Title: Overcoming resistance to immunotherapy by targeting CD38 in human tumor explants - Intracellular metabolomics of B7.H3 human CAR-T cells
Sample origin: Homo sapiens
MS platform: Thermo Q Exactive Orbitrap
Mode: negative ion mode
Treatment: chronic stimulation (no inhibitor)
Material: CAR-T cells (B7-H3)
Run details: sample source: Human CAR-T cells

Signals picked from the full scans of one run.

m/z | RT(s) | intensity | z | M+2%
305.952 | 507 | 3.8e5 | - | -
213.051 | 507 | 3.7e5 | - | -
330.861 | 507 | 3.4e5 | - | -
258.945 | 507 | 3.3e5 | - | -
307.949 | 507 | 2.5e5 | - | -
289.970 | 507 | 2.4e5 | - | -
201.802 | 507 | 2.2e5 | - | -
135.030 | 508 | 1.8e6 | - | -
293.051 | 508 | 1.8e6 | - | -
132.868 | 508 | 1.6e6 | - | -
254.881 | 508 | 1.2e6 | - | -
184.985 | 508 | 1.1e6 | - | -
199.805 | 508 | 1.0e6 | - | -
243.061 | 508 | 5.3e5 | - | -
136.863 | 508 | 5.1e5 | - | -
332.859 | 508 | 3.4e5 | - | -
186.982 | 508 | 3.1e5 | - | -
262.995 | 508 | 3.0e5 | - | -
417.010 | 508 | 3.0e5 | - | -
287.972 | 508 | 3.0e5 | - | -
281.150 | 508 | 2.7e5 | - | -
214.783 | 508 | 2.0e5 | - | -
144.030 | 509 | 1.7e6 | - | -
208.985 | 509 | 1.6e6 | - | -
142.014 | 509 | 1.4e6 | - | -
252.884 | 509 | 1.2e6 | - | -
183.077 | 509 | 8.6e5 | - | -
175.024 | 509 | 6.7e5 | - | -
112.988 | 509 | 5.9e5 | - | -
168.836 | 509 | 5.3e5 | - | -
83.014 | 509 | 3.1e5 | - | -
260.997 | 509 | 3.1e5 | - | -
74.962 | 509 | 2.2e5 | - | -
287.058 | 509 | 2.2e5 | - | -
225.040 | 509 | 2.1e5 | - | -
374.868 | 509 | 2.0e5 | - | -
261.024 | 509 | 1.9e5 | - | -
111.008 | 510 | 1.4e6 | - | -
273.061 | 510 | 1.3e6 | - | -
170.833 | 510 | 5.2e5 | - | -
280.977 | 510 | 5.1e5 | - | -
210.982 | 510 | 5.0e5 | - | -
282.975 | 510 | 5.0e5 | - | -
172.830 | 510 | 3.6e5 | - | -
376.866 | 510 | 3.1e5 | - | -
114.019 | 510 | 2.9e5 | - | -
201.040 | 511 | 1.8e6 | - | -
290.088 | 511 | 1.7e6 | 1 | -
214.035 | 511 | 7.7e5 | - | -
330.051 | 511 | 5.9e5 | - | -
247.045 | 511 | 4.9e5 | - | -
352.088 | 511 | 4.8e5 | - | -
125.024 | 511 | 4.1e5 | - | -
294.179 | 511 | 4.0e5 | - | -
284.048 | 511 | 4.0e5 | - | -
186.040 | 511 | 3.6e5 | - | -
274.056 | 511 | 3.4e5 | - | -
276.072 | 511 | 3.4e5 | - | -
357.057 | 511 | 3.2e5 | - | -
166.975 | 511 | 2.7e5 | - | -
177.040 | 511 | 2.6e5 | - | -
204.014 | 511 | 2.6e5 | - | -
276.931 | 512 | 1.4e6 | - | -
285.045 | 512 | 1.4e6 | - | -
323.062 | 512 | 1.3e6 | - | -
329.922 | 512 | 1.1e6 | - | -
294.993 | 512 | 1.1e6 | - | -
277.056 | 512 | 1.1e6 | - | -
275.088 | 512 | 8.3e5 | - | -
157.061 | 512 | 8.2e5 | - | -
170.046 | 512 | 7.4e5 | - | -
85.029 | 512 | 6.7e5 | - | -
257.924 | 512 | 6.4e5 | - | -
294.009 | 512 | 6.2e5 | - | -
230.066 | 512 | 6.0e5 | - | -
246.062 | 512 | 5.2e5 | - | -
329.152 | 512 | 5.1e5 | - | -
250.986 | 512 | 5.1e5 | - | -
203.014 | 512 | 4.7e5 | - | -
244.046 | 512 | 3.9e5 | - | -
301.067 | 512 | 3.8e5 | - | -
259.920 | 512 | 3.8e5 | - | -
243.027 | 512 | 3.7e5 | - | -
265.056 | 512 | 3.6e5 | - | -
200.056 | 512 | 3.3e5 | - | -
285.025 | 512 | 3.3e5 | - | -
258.061 | 512 | 3.3e5 | - | -
130.998 | 512 | 2.9e5 | - | -
218.066 | 512 | 2.8e5 | - | -
428.094 | 512 | 2.7e5 | - | -
277.931 | 512 | 2.6e5 | - | -
204.051 | 512 | 2.5e5 | - | -
171.041 | 512 | 2.5e5 | - | -
292.067 | 512 | 2.4e5 | - | -
236.105 | 512 | 2.3e5 | - | -
293.013 | 512 | 2.2e5 | - | -
330.059 | 512 | 2.2e5 | - | -
158.009 | 512 | 2.2e5 | - | -
440.872 | 512 | 2.1e5 | - | -
379.909 | 512 | 2.0e5 | - | -
